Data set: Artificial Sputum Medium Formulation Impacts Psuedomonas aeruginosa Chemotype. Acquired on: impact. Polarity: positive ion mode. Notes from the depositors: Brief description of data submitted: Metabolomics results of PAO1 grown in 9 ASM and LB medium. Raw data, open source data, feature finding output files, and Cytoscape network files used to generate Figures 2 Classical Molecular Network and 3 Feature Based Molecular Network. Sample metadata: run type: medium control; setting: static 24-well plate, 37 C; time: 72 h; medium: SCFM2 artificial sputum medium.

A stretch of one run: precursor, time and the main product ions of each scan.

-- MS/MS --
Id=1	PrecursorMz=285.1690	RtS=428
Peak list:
121.0132,100
137.0082,42
123.0110,12
138.0080,9
118.9980,9
230.0800,8
104.9810,7
122.0125,6
88.0377,5
95.0863,5
109.1016,4
121.1013,4
153.0002,4
135.0320,3

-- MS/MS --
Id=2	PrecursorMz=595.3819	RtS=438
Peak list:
595.3842,100
327.6822,6
86.0972,5
210.0822,5
355.1698,5
265.2751,4
245.1334,4
318.0476,4
132.0015,4
307.9846,4
84.0383,4
230.1229,4
163.1583,4
308.1558,4

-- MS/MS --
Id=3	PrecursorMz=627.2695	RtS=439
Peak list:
268.0958,100
581.2301,77
535.1857,70
265.0723,41
266.0775,35
582.2288,31
627.2745,30
267.0890,24
536.1913,22
579.2126,21
314.1389,20
209.0832,15
315.1454,11
242.1148,9

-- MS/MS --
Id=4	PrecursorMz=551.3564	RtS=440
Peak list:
551.3554,100
254.0411,7
210.0823,6
184.8882,5
188.0699,4
255.1551,4
469.9607,4
206.0412,4
290.9531,4
101.0583,4
237.0599,4
184.0713,4
209.0489,4
286.2167,4

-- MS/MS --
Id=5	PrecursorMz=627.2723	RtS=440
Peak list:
268.0970,100
581.2294,75
535.1874,59
582.2335,30
536.1965,29
314.1385,21
266.0776,16
267.0889,14
269.0995,13
627.2742,11
209.0841,10
265.0734,9
579.2129,8
238.0855,8

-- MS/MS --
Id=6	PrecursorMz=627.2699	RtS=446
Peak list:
581.2311,100
314.1400,57
627.2705,48
211.0984,45
582.2307,39
268.0982,35
242.1147,28
312.1236,27
267.0891,25
265.0745,22
313.1266,16
269.1041,15
315.1417,13
543.9037,13

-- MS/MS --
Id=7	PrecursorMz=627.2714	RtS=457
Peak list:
312.1235,100
581.2303,56
270.1128,41
627.2680,30
582.2319,29
314.1357,27
313.1277,22
268.0983,21
315.1444,16
211.1002,15
242.1167,15
266.0815,14
184.0737,14
267.0915,11

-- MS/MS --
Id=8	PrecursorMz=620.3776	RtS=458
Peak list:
184.0723,100
540.0070,37
455.9874,20
477.9901,15
393.9742,15
475.9924,11
558.0167,11
121.1048,8
291.9356,7
267.9418,7
457.9827,6
331.9561,6
478.9955,6
210.0811,5

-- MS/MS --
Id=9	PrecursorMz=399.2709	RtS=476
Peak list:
399.2729,100
254.0449,6
143.0091,4
357.1479,4
219.0513,4
296.2621,4
397.2516,4
172.2093,4
283.2709,4
338.3406,4
296.9078,4
280.1555,3
317.1107,3
135.1181,3

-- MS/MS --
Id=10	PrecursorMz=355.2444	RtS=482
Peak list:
355.2460,100
211.0621,11
210.0809,9
86.0971,8
282.2726,7
114.0822,7
171.0583,6
292.2327,6
149.1335,5
271.0392,5

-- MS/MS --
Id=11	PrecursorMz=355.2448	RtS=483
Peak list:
355.2454,100
210.0790,26
97.1032,8
227.0120,7
97.0662,7
189.1143,7
165.0564,7
81.0719,6
211.0840,6
212.9847,6
137.1310,6
180.1073,6
297.9908,6
95.0509,6

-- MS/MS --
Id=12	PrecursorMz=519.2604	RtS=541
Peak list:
519.2602,100
517.3916,7
210.0817,5
140.0795,5
251.0445,5
232.0612,5
308.1150,5
365.1803,4
371.2658,4
111.0423,4
307.1116,4
243.1357,3
97.0660,3
267.1241,3
